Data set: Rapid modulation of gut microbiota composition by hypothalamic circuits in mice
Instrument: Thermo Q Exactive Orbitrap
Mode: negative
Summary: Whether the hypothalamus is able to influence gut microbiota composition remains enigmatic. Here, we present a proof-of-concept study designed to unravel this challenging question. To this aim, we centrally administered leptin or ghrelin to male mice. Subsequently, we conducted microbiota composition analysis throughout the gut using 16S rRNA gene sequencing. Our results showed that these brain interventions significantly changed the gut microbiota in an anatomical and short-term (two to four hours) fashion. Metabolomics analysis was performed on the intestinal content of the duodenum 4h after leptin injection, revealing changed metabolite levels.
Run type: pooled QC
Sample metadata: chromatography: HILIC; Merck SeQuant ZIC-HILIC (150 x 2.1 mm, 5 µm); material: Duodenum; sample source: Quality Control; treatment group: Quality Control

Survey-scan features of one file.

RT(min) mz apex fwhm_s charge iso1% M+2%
28.15 267.8475 8.0e4 64 - - -
28.15 291.8989 7.9e4 145 - - -
28.15 181.9386 7.3e4 138 - - -
28.15 159.9663 5.7e4 231 - - -
28.15 229.0868 3.4e4 103 - - -
28.20 197.8904 2.5e5 334 - - -
28.20 278.8570 6.2e4 148 - - -
28.20 390.8538 6.0e4 158 - - -
28.20 220.9272 5.3e4 96 - - -
28.20 363.8346 5.2e4 132 - - -
28.20 183.0569 5.1e4 71 - - -
28.20 129.0400 4.0e4 128 - - -
28.20 240.8554 2.9e4 45 - - -
28.20 286.9508 2.6e4 29 - - -
28.20 62.0013 2.5e4 55 - - -
28.25 143.8662 3.3e5 251 - - -
28.25 91.0273 2.9e5 26 - - -
28.25 166.8340 2.5e5 167 - - -
28.25 316.9212 2.5e5 199 - - -
28.25 144.9929 1.5e5 292 - - -
28.25 262.8828 1.1e5 154 - - -
28.25 199.8875 9.7e4 186 - - -
28.25 189.8706 6.9e4 193 - - -
28.25 187.9351 5.8e4 142 - - -
28.25 139.8739 4.9e4 145 - - -
28.25 205.8403 4.7e4 42 - - -
28.25 194.1043 4.2e4 80 - - -
28.25 262.8533 4.2e4 80 - - -
28.25 144.0677 4.1e4 83 - - -
28.25 222.8303 3.9e4 68 - - -
28.25 307.8732 3.8e4 35 - - -
28.25 245.9030 3.6e4 71 - - -
28.25 148.9811 3.0e4 39 - - -
28.31 218.8767 2.8e5 186 - - -
28.31 170.8717 2.5e5 218 - - -
28.31 207.9191 2.3e5 321 - - -
28.31 187.8537 8.9e4 42 - - -
28.31 244.9853 4.0e4 61 - - -
28.31 262.9373 3.5e4 19 - - -
28.31 123.9032 3.0e4 29 - - -
28.36 182.9809 2.4e5 132 - - -
28.36 305.8760 8.6e4 167 - - -
28.36 128.8793 7.0e4 138 - - -
28.36 249.9218 6.4e4 93 - - -
28.36 183.0549 5.5e4 83 - - -
28.36 162.8331 5.3e4 125 - - -
28.36 204.9325 4.1e4 90 - - -
28.36 202.9298 3.8e4 29 - - -
28.36 313.9304 2.9e4 26 - - -
28.47 63.9925 1.2e5 312 - - -
28.47 152.9874 4.7e4 51 - - -
28.47 195.0518 4.4e4 99 - - -
28.47 157.9717 2.3e4 29 - - -
28.52 91.0274 2.5e5 19 - - -
28.52 232.9318 7.7e4 51 - - -
28.52 165.8377 7.0e4 112 - - -
28.52 237.8614 6.1e4 74 - - -
28.52 137.0004 4.4e4 144 - - -
28.52 102.9497 3.9e4 58 - - -
28.52 163.0161 2.7e4 35 - - -
28.58 132.8691 6.3e5 206 - - -
28.58 180.9006 3.0e5 170 - - -
28.58 90.9806 2.7e5 54 - - -
28.58 136.9110 1.1e5 141 - - -
28.58 187.8705 9.6e4 51 - - -
28.58 187.8530 8.5e4 45 - - -
28.58 91.0169 8.2e4 39 - - -
28.58 182.9225 6.7e4 122 - - -
28.58 91.0195 6.5e4 83 - - -
28.58 92.0351 4.7e4 16 - - -
28.58 138.8614 4.2e4 35 - - -
28.63 181.9006 5.1e4 222 - - -
28.63 101.9819 4.0e4 26 - - -
28.63 251.8383 3.4e4 58 - - -
28.63 224.8276 3.3e4 51 - - -
28.63 146.0371 2.9e4 61 - - -
28.74 136.0527 3.7e4 45 - - -
28.74 160.8802 3.6e4 22 - - -
28.79 71.0139 2.3e5 122 - - -
28.79 90.9832 7.5e4 16 - - -
28.79 221.8427 6.6e4 144 - - -
28.79 238.8586 5.5e4 177 - - -
28.79 261.8128 4.8e4 151 - - -
28.79 181.0377 2.8e4 42 - - -
28.84 256.8219 8.2e4 122 - - -
28.84 154.8819 3.4e4 51 - - -
28.84 196.9211 2.8e4 32 - - -
28.90 69.0094 7.3e4 93 - - -
28.90 136.8957 4.1e4 112 - - -
28.90 177.9134 2.5e4 29 - - -
28.95 91.9907 5.3e4 77 - - -
28.95 307.8732 3.4e4 26 - - -
28.95 129.0318 3.4e4 32 - - -
28.95 164.9950 2.9e4 42 - - -
28.95 134.0372 2.9e4 42 - - -
29.00 159.8463 1.1e5 138 - - -
29.00 219.8459 9.4e4 122 - - -
29.00 193.8548 7.8e4 128 - - -
29.00 90.9943 7.4e4 42 - - -
29.00 295.8201 4.8e4 35 - - -
